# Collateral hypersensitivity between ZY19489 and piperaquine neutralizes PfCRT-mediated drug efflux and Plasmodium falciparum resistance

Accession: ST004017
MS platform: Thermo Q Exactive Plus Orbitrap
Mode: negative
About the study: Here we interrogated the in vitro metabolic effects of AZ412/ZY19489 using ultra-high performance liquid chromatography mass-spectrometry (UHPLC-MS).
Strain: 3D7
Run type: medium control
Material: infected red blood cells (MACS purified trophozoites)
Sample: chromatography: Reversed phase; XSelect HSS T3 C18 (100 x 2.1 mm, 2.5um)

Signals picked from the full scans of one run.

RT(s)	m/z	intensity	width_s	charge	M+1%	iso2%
1277	443.350	9.4e4	16	-	-	-
1277	449.334	8.6e4	7	-	-	-
1277	411.244	7.5e4	5	-	-	-
1277	417.222	7.1e4	5	-	-	-
1277	438.324	7.0e4	8	-	-	-
1277	428.340	6.9e4	5	-	-	-
1277	530.411	6.6e4	7	-	-	-
1278	469.285	6.0e5	5	1	26	31
1278	374.235	5.7e5	5	1	26	-
1278	355.298	4.8e5	7	1	21	-
1278	453.335	3.9e5	6	1	28	-
1278	386.293	3.3e5	5	1	22	-
1278	455.314	2.2e5	7	1	26	19
1278	431.270	1.2e5	6	-	-	-
1278	458.270	1.0e5	7	-	-	-
1278	510.429	1.0e5	6	-	-	-
1278	487.377	7.5e4	40	-	-	-
1278	512.408	7.2e4	20	-	-	-
1278	498.393	6.7e4	11	-	-	-
1278	410.212	6.3e4	5	-	-	-
1278	521.361	6.1e4	59	-	-	-
1278	433.310	6.0e5	5	1	21	-
1278	399.361	2.8e5	5	1	28	-
1278	467.387	9.3e4	9	-	-	-
1278	392.246	8.8e4	7	-	-	-
1278	511.332	6.5e4	65	-	-	-
1279	406.261	2.6e5	6	-	-	-
1279	361.259	6.2e4	7	-	-	-
1279	297.244	5.4e5	7	1	20	-
1279	457.358	2.8e5	7	1	32	34
1279	457.286	2.1e5	7	1	23	30
1279	351.222	7.0e4	7	-	-	-
1279	477.318	5.9e4	4	-	-	-
1280	469.366	7.1e5	15	1	27	-
1280	393.314	3.0e5	8	1	24	-
1280	317.251	2.1e5	8	1	20	-
1280	504.432	1.9e5	7	-	-	-
1280	468.363	1.5e5	9	-	-	-
1280	470.361	1.1e5	10	-	-	-
1280	337.237	7.6e4	8	-	-	-
1280	462.349	7.5e4	40	-	-	-
1281	528.476	2.6e5	6	1	36	-
1281	486.393	1.3e5	30	-	-	-
1281	579.476	1.3e5	29	-	-	-
1281	511.377	1.1e5	8	-	-	-
1281	313.251	7.1e4	5	-	-	-
1281	299.224	6.1e4	13	-	-	-
1282	306.208	3.3e5	5	1	19	-
1282	395.366	1.7e5	7	1	29	-
1282	371.329	1.5e5	9	1	25	-
1282	397.381	1.3e5	7	-	-	-
1282	466.392	1.1e5	6	-	-	-
1282	634.580	6.8e4	4	-	-	-
1282	505.435	6.6e4	5	-	-	-
1282	477.371	6.5e4	12	-	-	-
1282	416.313	5.4e5	6	1	27	-
1282	424.345	3.6e5	6	1	26	-
1282	465.335	3.6e5	7	1	29	-
1282	269.213	3.4e5	5	1	17	-
1282	378.339	1.4e5	7	1	24	-
1282	471.345	1.1e5	14	-	-	-
1282	499.340	1.1e5	8	-	-	-
1282	476.261	6.4e4	5	-	-	-
1283	407.270	4.2e5	6	1	23	31
1283	431.314	3.7e5	6	1	23	-
1283	475.296	1.7e5	11	1	21	34
1283	403.275	5.1e5	11	-	-	-
1283	445.322	4.6e5	18	1	26	27
1283	405.272	1.7e5	11	-	-	-
1283	341.282	1.1e5	7	-	-	-
1283	361.272	7.6e4	5	-	-	-
1283	345.277	5.9e4	12	-	-	-
1283	417.298	5.9e4	5	-	-	-
1283	297.281	5.9e4	15	-	-	-
1284	425.304	6.1e5	6	1	25	-
1284	299.260	3.8e5	8	1	19	-
1284	509.364	3.1e5	7	1	23	-
1284	401.259	2.1e5	6	-	-	-
1284	495.380	2.1e5	8	1	25	-
1284	519.401	1.3e5	7	-	-	-
1284	485.434	1.1e5	22	-	-	-
1284	792.723	1.0e5	4	1	45	-
1284	540.440	8.7e4	26	-	-	-
1284	403.257	6.6e4	5	-	-	-
1284	416.303	6.5e4	8	-	-	-
1285	474.397	3.8e5	7	-	-	-
1285	404.307	4.7e5	5	-	-	-
1285	407.330	3.5e5	7	1	26	-
1285	337.207	2.5e5	5	1	18	-
1285	406.304	1.4e5	5	1	41	-
1285	471.335	1.3e5	7	1	31	-
1285	306.245	6.2e4	5	-	-	-
1285	445.303	6.2e4	12	-	-	-
1286	449.353	2.8e5	8	1	24	26
1286	374.256	8.5e4	6	-	-	-
1286	516.395	7.4e4	21	-	-	-
1286	526.460	5.1e5	8	1	32	-
1286	429.354	6.1e4	6	-	-	-
1286	473.397	6.1e4	12	-	-	-
1287	467.351	5.7e5	15	1	30	-
